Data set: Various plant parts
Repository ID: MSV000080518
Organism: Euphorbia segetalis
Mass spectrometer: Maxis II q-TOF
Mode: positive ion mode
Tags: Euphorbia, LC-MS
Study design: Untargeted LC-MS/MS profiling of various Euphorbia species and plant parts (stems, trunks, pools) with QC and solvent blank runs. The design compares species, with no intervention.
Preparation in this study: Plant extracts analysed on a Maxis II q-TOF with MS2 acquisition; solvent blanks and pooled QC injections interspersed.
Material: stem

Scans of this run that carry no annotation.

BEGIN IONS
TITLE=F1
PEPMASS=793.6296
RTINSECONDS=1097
111.0929 3
181.0494 21
182.0515 2
256.1329 3
258.1479 10
302.1365 6
304.1532 7
330.1314 4
348.1436 100
349.1465 18
350.1505 2
366.1528 11
404.2061 47
405.2092 12
422.2165 37
423.2193 7
460.2671 3
478.2793 6
534.3430 29
535.3444 8
590.4047 7
591.4104 2
646.4642 7
647.4664 3
776.5963 3
793.6251 2
END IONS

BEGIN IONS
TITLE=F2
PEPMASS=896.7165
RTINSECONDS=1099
280.2599 3
409.3777 3
716.6570 10
717.6619 6
734.6671 100
734.7502 4
735.6698 51
736.6694 11
893.6782 3
894.6864 2
896.7167 7
END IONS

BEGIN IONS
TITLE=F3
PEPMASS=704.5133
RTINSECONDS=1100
109.1035 1
149.1315 1
163.1467 2
164.0787 1
181.0517 2
182.0507 2
183.0533 1
191.1775 5
203.1823 2
205.1932 2
217.1922 2
231.2110 2
253.0726 4
254.0733 8
255.0782 5
256.0790 4
273.0840 1
277.2151 3
295.2248 3
310.1389 3
311.1382 2
312.1402 2
327.1328 1
328.1494 2
329.1495 4
330.1535 2
409.3818 12
410.3832 2
441.2781 2
591.3810 2
704.5144 100
END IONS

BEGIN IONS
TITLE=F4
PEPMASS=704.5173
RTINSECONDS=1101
109.1008 1
149.1313 2
182.0538 1
191.1799 2
253.0671 3
254.0722 4
255.0741 3
256.0793 2
277.2151 2
295.2284 2
311.1342 1
328.1441 1
329.1432 1
409.3828 8
410.3821 1
591.3882 1
704.5153 100
END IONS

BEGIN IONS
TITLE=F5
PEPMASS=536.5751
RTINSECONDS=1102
281.2941 6
281.3293 1
282.2772 5
283.2809 1
299.3056 12
300.3100 2
475.4032 1
517.4891 1
536.5761 100
END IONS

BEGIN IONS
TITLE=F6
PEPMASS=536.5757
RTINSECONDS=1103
281.2952 4
282.2797 3
299.3037 7
299.3463 1
300.3078 1
536.5764 100
END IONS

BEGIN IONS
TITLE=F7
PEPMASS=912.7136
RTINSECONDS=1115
280.2622 3
690.6412 11
691.6441 4
708.6510 100
708.7802 2
709.6536 46
710.6575 10
894.7055 3
912.7130 23
END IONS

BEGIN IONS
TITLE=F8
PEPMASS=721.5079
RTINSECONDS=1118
163.1478 1
177.1612 1
189.1633 1
191.1785 2
203.1798 2
205.1926 1
277.2127 1
409.3824 6
410.3865 2
551.3223 3
607.3906 10
608.3901 3
663.4547 49
664.4570 13
721.5070 100
END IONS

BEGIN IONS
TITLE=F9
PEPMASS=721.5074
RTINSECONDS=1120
95.0867 1
133.0990 1
135.1182 1
149.1328 1
163.1491 1
175.1307 1
189.1629 1
191.1786 1
203.1796 2
204.1827 1
205.1918 1
217.1926 1
233.1764 1
277.2154 1
409.3807 4
410.3832 1
495.2694 1
551.3260 1
552.3463 1
607.3925 4
607.4592 1
608.4031 2
663.4538 23
664.4594 6
721.5056 100
END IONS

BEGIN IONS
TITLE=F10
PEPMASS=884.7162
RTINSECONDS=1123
280.2636 3
704.6530 8
705.6591 4
722.6663 100
723.6691 50
724.6712 11
884.7189 9
END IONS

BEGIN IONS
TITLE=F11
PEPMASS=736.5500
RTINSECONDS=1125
135.1149 4
173.1330 11
177.1627 14
189.1623 3
255.2098 9
256.2131 2
259.2412 100
260.2443 20
261.2491 2
279.1723 5
327.2313 18
328.2338 5
331.2603 19
332.2641 5
409.3830 3
433.2925 3
719.5258 5
736.5526 12
END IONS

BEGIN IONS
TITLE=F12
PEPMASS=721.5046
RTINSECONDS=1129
81.0719 5
95.0871 11
109.1014 11
117.0902 6
121.1006 10
123.1158 7
135.1160 8
147.1167 6
149.1322 22
163.1444 8
175.1365 8
177.1648 8
189.1659 6
191.1784 55
192.1825 6
203.1797 16
205.1938 27
206.1998 6
217.1927 11
219.2128 6
229.1915 5
231.2075 8
233.1750 5
271.2434 5
277.2147 35
278.2185 5
285.2547 5
295.2240 10
303.2357 5
409.3813 100
410.3850 38
411.3850 7
425.3784 8
663.4569 16
702.6758 5
721.5109 24
END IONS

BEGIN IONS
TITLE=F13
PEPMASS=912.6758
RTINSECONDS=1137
305.1011 8
309.0974 13
311.1129 28
333.0952 8
351.1065 99
352.1111 18
369.1177 10
390.1526 10
407.1700 79
408.1707 30
409.1743 7
425.1809 72
426.1850 18
439.2329 9
464.2289 28
465.2296 14
481.2432 100
482.2481 26
520.2963 6
537.3059 67
538.3068 23
553.3722 9
593.3664 36
594.3718 15
611.3781 7
649.4374 13
650.4266 9
651.4306 6
723.5021 56
724.5044 22
725.5121 10
779.5668 12
835.6326 23
836.6367 12
837.6415 6
912.6706 18
END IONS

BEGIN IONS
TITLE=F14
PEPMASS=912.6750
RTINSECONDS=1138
305.1017 7
309.0969 6
311.1116 22
333.0968 8
351.1072 100
352.1102 17
369.1145 6
390.1564 9
407.1701 76
408.1709 27
409.1696 8
425.1791 76
426.1854 15
463.2298 10
464.2294 21
465.2323 11
481.2426 100
482.2455 26
483.2552 6
520.2943 6
537.3056 65
538.3111 22
553.3766 8
593.3665 40
594.3729 14
611.3828 10
649.4297 16
650.4329 10
723.5051 54
724.5063 25
725.5126 8
779.5660 10
780.5682 6
835.6259 21
836.6356 13
912.6700 17
END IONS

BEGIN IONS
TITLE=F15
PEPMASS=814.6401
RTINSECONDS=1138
221.0777 5
223.0962 4
249.0756 11
267.0839 10
293.0635 8
295.0805 26
311.0752 12
313.0913 46
314.0911 7
323.1494 7
341.1591 5
351.1406 9
367.1383 20
368.1384 5
369.1543 100
370.1557 17
387.1654 14
397.2230 4
423.1978 4
425.2166 26
426.2220 5
443.2280 21
444.2304 4
479.2664 5
481.2826 12
499.2915 15
553.3356 6
555.3518 34
556.3563 11
609.3946 4
611.4129 15
612.4155 5
665.4579 7
667.4778 18
668.4801 5
723.5375 6
END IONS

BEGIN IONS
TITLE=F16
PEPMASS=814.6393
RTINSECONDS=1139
223.0942 5
249.0744 8
267.0851 7
285.0952 4
293.0642 6
295.0804 26
311.0753 9
313.0912 55
314.0967 6
323.1472 5
341.1601 7
351.1446 8
367.1399 14
369.1535 100
370.1565 20
387.1648 18
423.2004 7
425.2174 19
426.2177 4
443.2268 18
444.2330 5
479.2598 5
481.2775 16
482.2765 4
499.2890 17
500.2910 6
553.3373 5
555.3514 36
556.3589 12
611.4133 21
612.4187 7
665.4647 6
667.4824 21
668.4854 9
723.5420 12
797.6173 5
END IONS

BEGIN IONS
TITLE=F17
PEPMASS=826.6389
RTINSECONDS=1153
219.0632 3
235.0954 3
263.0881 9
265.0678 3
267.0840 4
279.0856 6
283.0791 6
285.0937 6
307.0799 26
308.0838 5
325.0900 26
326.0938 4
335.1457 3
381.1537 100
382.1557 21
383.1591 3
395.2049 3
397.2209 3
399.1632 4
437.2169 29
438.2180 7
455.2267 12
456.2289 3
493.2785 8
511.2892 5
567.3511 29
568.3547 9
623.4131 11
624.4161 4
637.4673 3
666.6378 16
667.6450 4
679.4799 11
680.4786 4
735.5384 5
809.6119 5
END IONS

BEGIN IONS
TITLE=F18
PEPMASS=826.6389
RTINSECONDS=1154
235.0951 3
261.0750 3
263.0890 8
267.0834 3
279.0873 6
283.0791 6
285.0970 7
307.0801 31
308.0825 4
325.0913 37
326.0944 5
335.1494 3
381.1542 100
382.1562 20
383.1582 2
395.2055 3
397.2246 3
399.1649 4
437.2161 31
438.2198 7
455.2249 11
456.2302 3
493.2786 9
494.2863 3
511.2889 5
567.3512 28
568.3546 9
623.4160 11
624.4162 5
648.6270 3
666.6404 17
667.6407 4
679.4757 10
680.4825 5
735.5405 3
809.6136 3
END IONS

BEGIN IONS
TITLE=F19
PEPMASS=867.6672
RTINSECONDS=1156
103.0396 1
117.0934 3
123.1174 2
129.0487 1
135.1169 2
149.1347 3
159.1028 1
175.1278 2
175.1447 1
203.1776 1
205.1716 2
205.1906 2
233.1734 1
287.2332 1
307.0773 1
311.1699 2
312.1721 1
339.1407 1
341.1934 1
366.1101 2
367.1247 2
381.1579 3
409.3766 3
455.2320 1
478.2395 1
496.2521 2
567.3435 2
608.3745 3
609.4102 2
679.4880 2
706.6805 1
708.6423 4
719.5099 2
720.5131 2
721.5164 1
867.6667 100
END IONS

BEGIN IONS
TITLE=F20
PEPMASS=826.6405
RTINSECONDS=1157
219.0643 3
235.0938 3
261.0742 3
263.0905 9
265.0691 3
267.0845 6
279.0844 7
283.0804 9
285.0955 15
307.0804 31
308.0829 5
325.0905 40
326.0936 6
335.1481 3
381.1539 100
382.1573 22
383.1602 3
397.2198 5
399.1635 4
437.2160 34
438.2184 8
455.2273 14
456.2290 3
493.2779 10
494.2850 3
511.2888 7
567.3524 32
568.3557 12
569.3605 4
623.4147 13
624.4181 6
639.4818 3
679.4779 14
680.4785 5
735.5382 4
809.6115 6
END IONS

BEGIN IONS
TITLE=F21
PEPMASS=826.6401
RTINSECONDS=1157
235.0943 3
261.0743 3
263.0894 9
265.0695 4
267.0855 5
279.0841 6
283.0804 10
285.0957 16
307.0798 32
308.0840 5
325.0907 35
326.0944 6
381.1540 100
382.1562 21
383.1593 3
395.2067 3
397.2203 6
399.1640 4
437.2161 32
438.2212 7
455.2268 15
456.2307 3
493.2786 11
494.2838 3
511.2887 8
567.3530 35
568.3546 13
569.3602 4
623.4144 14
624.4189 6
639.4858 4
679.4779 17
680.4818 7
735.5366 6
809.6122 6
810.6149 3
END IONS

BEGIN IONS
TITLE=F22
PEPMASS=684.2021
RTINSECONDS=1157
73.0495 5
91.0588 8
109.1007 4
137.1310 4
149.0438 7
167.0543 10
191.1786 6
205.1937 4
221.0841 10
223.0618 5
225.0416 15
239.0933 35
240.0952 8
241.0966 3
295.1030 11
299.0591 16
300.0601 3
313.1101 3
341.0161 4
355.0690 53
356.0690 21
357.0650 8
359.0266 28
360.0271 9
361.0265 5
373.0777 3
409.3819 26
410.3850 12
418.9941 3
429.0884 100
430.0887 44
431.0861 20
445.1161 3
447.0994 3
489.0594 4
684.2020 45
END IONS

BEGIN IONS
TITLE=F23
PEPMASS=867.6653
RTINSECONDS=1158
81.0733 2
113.1321 2
117.0917 3
147.1139 2
151.1532 1
165.1589 2
167.1023 2
175.1326 2
201.1591 2
217.1872 2
261.2313 1
277.1612 1
279.0939 1
365.1252 2
367.1351 3
381.1512 2
395.3199 1
407.1979 2
409.3849 2
410.3842 1
423.3333 2
455.2274 1
496.2488 2
608.3635 4
609.3922 2
706.6653 5
707.6694 2
708.6494 3
720.4990 2
848.6413 1
849.7001 1
850.6818 2
851.6572 2
853.6658 2
859.8621 1
867.6630 100
END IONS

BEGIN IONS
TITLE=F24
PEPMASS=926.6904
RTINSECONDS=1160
259.0961 3
305.1014 11
323.1117 100
324.1140 16
325.1219 3
341.1216 14
342.1271 2
362.1609 10
363.1634 5
365.1183 3
380.1694 28
381.1738 12
383.1320 6
435.2373 13
436.2375 3
453.2470 33
454.2507 7
492.2981 8
493.2975 4
495.2583 10
496.2629 2
510.3053 3
565.3738 28
566.3757 8
607.3865 4
622.4353 2
625.3951 5
677.4944 6
678.5012 3
734.5558 4
735.5615 4
737.5200 12
738.5261 6
849.6418 9
850.6373 4
926.6863 6
END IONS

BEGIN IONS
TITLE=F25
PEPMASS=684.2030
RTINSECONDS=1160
95.0868 6
109.1024 5
137.1315 6
167.0549 6
191.1783 6
203.1788 4
205.1937 5
221.0822 11
225.0423 8
239.0947 30
240.0957 6
264.2681 9
265.2575 6
282.2774 30
283.2820 6
295.1011 7
299.0611 15
300.2881 13
355.0686 47
356.0695 16
357.0669 7
359.0284 23
360.0280 7
409.3829 37
410.3870 14
424.3851 5
429.0884 100
430.0877 38
431.0870 20
489.0547 5
646.6138 6
664.6247 43
665.6260 24
666.6271 5
682.6353 66
684.2029 62
END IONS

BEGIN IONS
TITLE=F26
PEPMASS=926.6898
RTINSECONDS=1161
259.0968 3
277.1074 3
305.1007 11
323.1127 100
324.1151 17
325.1186 3
341.1227 19
342.1258 4
362.1604 14
363.1637 5
365.1200 3
380.1697 32
381.1744 13
383.1348 8
435.2377 14
436.2422 4
453.2485 40
454.2521 10
492.2950 9
493.3024 7
495.2587 10
496.2656 3
565.3739 33
566.3754 10
607.3834 3
625.3974 7
677.4964 7
678.5006 3
734.5538 4
735.5577 5
737.5223 15
738.5290 6
849.6469 8
850.6481 5
924.7272 3
926.6943 8
END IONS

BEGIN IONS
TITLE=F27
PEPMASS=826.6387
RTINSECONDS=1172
235.0949 5
261.0736 4
263.0900 5
279.0862 6
283.0810 3
289.0701 4
297.0956 5
307.0808 33
308.0842 4
325.0921 67
325.1495 3
326.0959 11
335.1461 4
353.1611 5
363.1440 4
381.1542 100
382.1563 21
397.2198 3
399.1624 12
437.2177 21
438.2222 4
455.2278 11
465.2852 3
493.2794 16
494.2812 4
511.2896 23
512.2945 7
567.3546 32
568.3574 10
623.4140 28
624.4175 10
679.4789 21
680.4815 11
735.5407 16
736.5399 9
809.6231 3
END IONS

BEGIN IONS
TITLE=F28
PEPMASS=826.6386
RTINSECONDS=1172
235.0941 5
261.0759 4
263.0876 4
265.0692 3
279.0854 6
283.0793 5
285.0961 3
289.0684 5
307.0801 32
308.0829 4
325.0907 81
326.0945 12
353.1576 5
363.1469 4
381.1546 100
382.1571 18
383.1596 4
395.2084 3
399.1628 13
437.2151 16
438.2185 3
455.2276 12
456.2276 3
493.2823 18
494.2864 5
511.2885 27
512.2947 9
567.3521 29
568.3563 10
623.4167 36
624.4185 11
679.4808 19
680.4833 8
735.5381 16
736.5385 7
809.6146 4
END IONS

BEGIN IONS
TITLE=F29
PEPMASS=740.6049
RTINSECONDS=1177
71.0893 2
113.1336 3
149.0585 7
177.0528 6
193.0479 3
195.0638 2
221.0426 7
239.0540 74
240.0576 9
241.0682 8
257.0642 100
258.0692 13
259.0774 8
351.1791 4
369.1893 43
370.1918 9
371.2018 3
481.3154 23
482.3181 8
483.3273 3
593.4382 9
594.4416 3
723.5673 3
END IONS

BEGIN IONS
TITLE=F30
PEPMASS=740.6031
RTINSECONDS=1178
113.1327 2
149.0593 8
177.0537 6
193.0462 3
195.0642 4
221.0432 8
239.0539 66
240.0571 7
241.0685 8
257.0647 100
258.0672 13
259.0785 8
351.1788 3
369.1898 44
370.1928 9
371.2022 3
481.3149 24
482.3186 8
483.3281 3
593.4405 11
594.4398 4
723.5779 4
724.5823 2
END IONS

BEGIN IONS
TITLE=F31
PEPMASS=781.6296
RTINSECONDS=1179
71.0882 7
81.0745 7
114.0893 6
117.0887 6
121.0981 8
137.1352 6
149.1318 7
159.1188 9
177.1614 10
191.1773 12
203.1744 9
205.1956 7
215.1749 7
217.1986 11
229.1963 11
233.1678 11
247.2104 7
271.2421 9
287.2288 7
297.1025 6
373.1922 6
407.3693 8
409.3806 16
410.3822 5
425.3760 20
426.3871 6
433.2752 7
433.2889 8
434.2907 6
441.3817 11
601.4848 15
602.4832 5
603.4961 12
745.5807 9
779.6279 6
781.6281 100
END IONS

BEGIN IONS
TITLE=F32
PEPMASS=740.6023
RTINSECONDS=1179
113.1340 3
149.0600 8
177.0529 5
193.0496 2
195.0636 3
221.0443 8
239.0543 71
240.0571 9
241.0687 7
257.0648 100
258.0673 13
259.0782 7
351.1816 4
369.1902 43
370.1930 10
371.1999 3
481.3146 22
482.3181 6
593.4398 8
594.4432 3
723.5757 3
END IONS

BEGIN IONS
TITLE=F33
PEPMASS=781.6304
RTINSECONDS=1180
109.1042 13
113.1343 7
117.0904 16
123.1218 7
135.1200 9
137.1317 18
147.1162 10
150.1416 13
164.1454 10
173.1174 10
175.1334 17
189.1668 8
191.1768 11
199.1464 8
203.1771 21
205.1956 15
213.1703 8
233.1729 13
246.2253 10
291.2110 13
297.2737 8
335.2956 11
355.3159 8
407.3752 10
409.3814 45
410.3879 10
423.3898 28
425.3797 18
433.3040 36
441.3760 15
601.4862 42
602.4716 13
745.6367 12
762.7015 9
764.6693 10
781.6281 100
END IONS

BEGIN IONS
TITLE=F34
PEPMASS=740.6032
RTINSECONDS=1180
113.1321 3
149.0586 8
177.0529 5
195.0647 3
221.0434 10
239.0537 71
240.0571 9
241.0676 7
257.0644 100
258.0672 13
259.0772 5
351.1788 4
369.1888 47
370.1917 9
371.1999 3
481.3156 22
482.3179 6
593.4406 9
594.4423 4
723.5779 3
END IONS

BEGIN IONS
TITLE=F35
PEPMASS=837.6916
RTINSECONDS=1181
169.0478 6
207.1000 4
235.0967 6
246.1463 6
279.0845 43
290.1378 6
292.1508 2
297.0956 100
298.0965 3
318.1320 4
334.1270 5
336.1425 100
337.1458 21
338.1436 2
352.1385 3
354.1531 23
355.1560 4
409.2218 42
448.2670 7
449.2682 3
464.2599 3
466.2788 24
467.2801 6
521.3463 13
539.3551 4
578.4014 24
579.4066 8
581.3644 5
651.4813 25
652.4835 2
690.5268 7
691.5374 2
763.6078 4
820.6605 4
823.6283 3
837.6908 3
END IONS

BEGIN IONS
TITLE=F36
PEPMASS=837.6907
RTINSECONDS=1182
169.0494 3
207.1009 4
235.0948 6
246.1467 3
279.0847 35
290.1377 5
297.0961 100
298.1009 4
318.1301 2
334.1289 4
336.1432 61
337.1461 11
352.1374 3
354.1532 14
355.1547 4
409.2210 34
448.2698 4
464.2619 2
466.2792 14
467.2848 3
521.3480 10
539.3593 6
578.4053 14
579.4060 5
581.3694 2
651.4806 26
690.5345 4
763.6054 5
820.6646 3
823.6254 2
END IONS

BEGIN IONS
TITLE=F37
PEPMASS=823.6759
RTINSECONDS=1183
113.1323 3
232.1328 3
250.1429 4
276.1190 3
278.1378 22
279.1408 3
294.1350 3
304.1157 3
322.1271 100
323.1302 19
340.1382 62
340.1963 3
341.1421 11
434.2488 3
452.2642 53
452.3247 3
453.2672 12
480.3306 2
564.3892 50
565.3929 16
610.4679 10
611.4668 3
676.5113 9
677.5172 5
694.5312 3
806.6488 5
807.6458 3
823.6675 3
END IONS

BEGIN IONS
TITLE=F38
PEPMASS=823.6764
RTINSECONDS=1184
113.1333 3
250.1433 4
276.1215 3
278.1372 23
279.1428 4
294.1338 2
304.1154 3
322.1283 100
323.1307 19
340.1382 62
341.1411 10
434.2498 4
452.2635 52
452.3300 2
453.2676 12
480.3298 3
564.3889 46
565.3911 14
566.3984 2
610.4673 11
611.4707 3
676.5119 11
677.5184 5
694.5276 4
806.6511 4
807.6573 2
823.6708 2
END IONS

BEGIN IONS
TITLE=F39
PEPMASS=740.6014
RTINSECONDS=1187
113.1327 5
169.0489 7
179.0341 2
195.0639 4
197.0797 7
221.0439 26
222.0425 2
223.0601 6
239.0536 37
240.0556 4
241.0700 100
242.0742 6
257.0647 49
258.0690 5
259.0801 43
260.0845 3
351.1782 7
353.1933 4
369.1892 41
370.1926 8
371.2049 29
372.2099 3
481.3158 27
482.3211 8
483.3300 19
484.3333 5
593.4432 16
594.4463 5
595.4495 4
723.5786 6
724.5849 2
725.5891 2
END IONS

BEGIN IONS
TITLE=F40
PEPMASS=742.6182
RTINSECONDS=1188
113.1324 3
151.0743 3
169.0486 8
179.0683 2
195.0637 5
197.0795 7
221.0430 8
223.0585 6
239.0536 12
241.0696 100
242.0727 12
257.0643 14
258.0664 3
259.0797 44
260.0843 5
351.1779 2
353.1937 3
369.1892 11
370.1915 3
371.2049 33
372.2079 6
481.3145 9
482.3182 4
483.3307 25
484.3332 8
593.4386 5
594.4446 3
595.4548 8
596.4552 3
725.5909 3
END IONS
